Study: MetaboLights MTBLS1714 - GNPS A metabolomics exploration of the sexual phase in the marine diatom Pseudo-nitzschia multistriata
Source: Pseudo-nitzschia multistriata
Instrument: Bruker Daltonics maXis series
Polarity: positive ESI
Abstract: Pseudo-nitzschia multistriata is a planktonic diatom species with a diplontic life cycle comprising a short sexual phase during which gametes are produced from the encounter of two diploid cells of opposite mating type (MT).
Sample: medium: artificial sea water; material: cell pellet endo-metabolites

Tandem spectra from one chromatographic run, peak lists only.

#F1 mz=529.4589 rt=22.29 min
- weak (below 20%): 275.117
- strong (above 20% of base peak): 293.126, 527.444, 529.459

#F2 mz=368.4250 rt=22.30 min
- strong (above 20% of base peak): 368.425

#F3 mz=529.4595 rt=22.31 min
- weak (below 20%): 275.115, 293.126, 311.138, 527.445
- strong (above 20% of base peak): 529.460

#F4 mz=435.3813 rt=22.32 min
- weak (below 20%): 433.366
- strong (above 20% of base peak): 435.382

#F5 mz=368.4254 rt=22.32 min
- strong (above 20% of base peak): 368.426

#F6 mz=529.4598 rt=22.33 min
- weak (below 20%): 275.117, 293.126, 294.130, 311.137, 527.444
- strong (above 20% of base peak): 529.460

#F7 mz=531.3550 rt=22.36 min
- weak (below 20%): 275.116, 294.129, 311.138, 312.140, 529.416
- strong (above 20% of base peak): 293.127, 529.460, 531.356

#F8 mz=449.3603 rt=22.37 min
- weak (below 20%): 447.383
- strong (above 20% of base peak): 449.361

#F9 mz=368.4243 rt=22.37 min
- strong (above 20% of base peak): 368.426

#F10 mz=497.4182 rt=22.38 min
- weak (below 20%): 90.977, 158.964, 226.952, 495.399, 495.435
- strong (above 20% of base peak): 497.418

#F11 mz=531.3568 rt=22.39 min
- weak (below 20%): 275.117, 294.130, 311.137
- strong (above 20% of base peak): 293.127, 529.459, 531.356

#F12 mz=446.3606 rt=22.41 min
- weak (below 20%): 96.081, 141.110, 165.092, 387.361, 444.338
- strong (above 20% of base peak): 140.107, 446.360

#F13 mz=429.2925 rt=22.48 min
- weak (below 20%): 69.070, 90.977, 158.964, 165.091, 226.952, 325.251, 395.312, 429.292
- strong (above 20% of base peak): 324.246, 393.316, 394.320

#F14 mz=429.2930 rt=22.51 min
- weak (below 20%): 90.977, 158.964, 226.952, 323.238, 325.251, 326.253, 395.316
- strong (above 20% of base peak): 324.246, 393.316, 394.319

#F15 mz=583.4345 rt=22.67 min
- strong (above 20% of base peak): 583.434

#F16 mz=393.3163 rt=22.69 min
- weak (below 20%): 326.253
- strong (above 20% of base peak): 324.246, 325.250, 393.316

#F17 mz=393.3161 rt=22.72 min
- weak (below 20%): 323.239, 326.249
- strong (above 20% of base peak): 324.246, 325.251, 393.316

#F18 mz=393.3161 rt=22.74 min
- weak (below 20%): 323.238, 326.253
- strong (above 20% of base peak): 324.246, 325.251, 393.317

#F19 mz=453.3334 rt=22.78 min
- weak (below 20%): 188.040, 451.411, 453.333
- strong (above 20% of base peak): 187.037, 451.375

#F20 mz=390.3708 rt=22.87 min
- weak (below 20%): 324.246
- strong (above 20% of base peak): 390.371

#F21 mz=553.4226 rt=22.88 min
- weak (below 20%): 551.354
- strong (above 20% of base peak): 553.422

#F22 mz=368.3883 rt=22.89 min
- strong (above 20% of base peak): 368.389, 368.425

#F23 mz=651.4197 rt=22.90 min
- weak (below 20%): 90.976, 585.439, 596.383, 597.389, 649.449
- strong (above 20% of base peak): 583.433, 584.436

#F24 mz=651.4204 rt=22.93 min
- weak (below 20%): 90.977, 541.328, 585.442, 597.386, 649.449
- strong (above 20% of base peak): 583.433, 584.437, 596.383

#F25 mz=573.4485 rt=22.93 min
- weak (below 20%): 389.210, 571.434, 571.468
- strong (above 20% of base peak): 573.449

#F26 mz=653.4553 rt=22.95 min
- weak (below 20%): 90.977, 541.328, 584.435, 585.443, 598.392
- strong (above 20% of base peak): 583.433, 596.383, 597.386, 653.455

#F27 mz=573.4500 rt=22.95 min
- weak (below 20%): 571.469, 571.506
- strong (above 20% of base peak): 573.449

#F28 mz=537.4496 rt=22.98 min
- weak (below 20%): 282.212
- strong (above 20% of base peak): 281.209, 537.449

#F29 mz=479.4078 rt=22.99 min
- weak (below 20%): 196.139
- strong (above 20% of base peak): 195.136, 479.407

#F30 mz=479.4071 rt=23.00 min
- weak (below 20%): 196.139, 223.167
- strong (above 20% of base peak): 195.136, 479.407

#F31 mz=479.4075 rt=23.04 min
- weak (below 20%): 196.139
- strong (above 20% of base peak): 195.136, 479.407

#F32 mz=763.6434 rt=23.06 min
- weak (below 20%): 324.246, 325.251, 395.316
- strong (above 20% of base peak): 393.317, 394.320

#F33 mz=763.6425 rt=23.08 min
- weak (below 20%): 324.246, 325.251, 395.316
- strong (above 20% of base peak): 393.316, 394.319

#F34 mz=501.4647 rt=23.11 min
- weak (below 20%): 130.159, 226.952, 499.448
- strong (above 20% of base peak): 501.464

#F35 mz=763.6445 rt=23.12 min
- weak (below 20%): 325.251, 389.209, 395.315
- strong (above 20% of base peak): 324.246, 393.317, 394.320

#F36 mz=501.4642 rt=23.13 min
- weak (below 20%): 90.977, 130.159, 226.953
- strong (above 20% of base peak): 499.448, 501.464

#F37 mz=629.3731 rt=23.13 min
- weak (below 20%): 559.434, 560.437, 627.532
- strong (above 20% of base peak): 629.373

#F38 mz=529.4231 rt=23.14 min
- weak (below 20%): 529.459
- strong (above 20% of base peak): 529.422

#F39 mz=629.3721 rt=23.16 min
- weak (below 20%): 90.977, 560.436, 561.438, 627.495, 627.530
- strong (above 20% of base peak): 559.432, 629.373

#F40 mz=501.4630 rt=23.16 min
- weak (below 20%): 226.951, 499.448
- strong (above 20% of base peak): 501.464
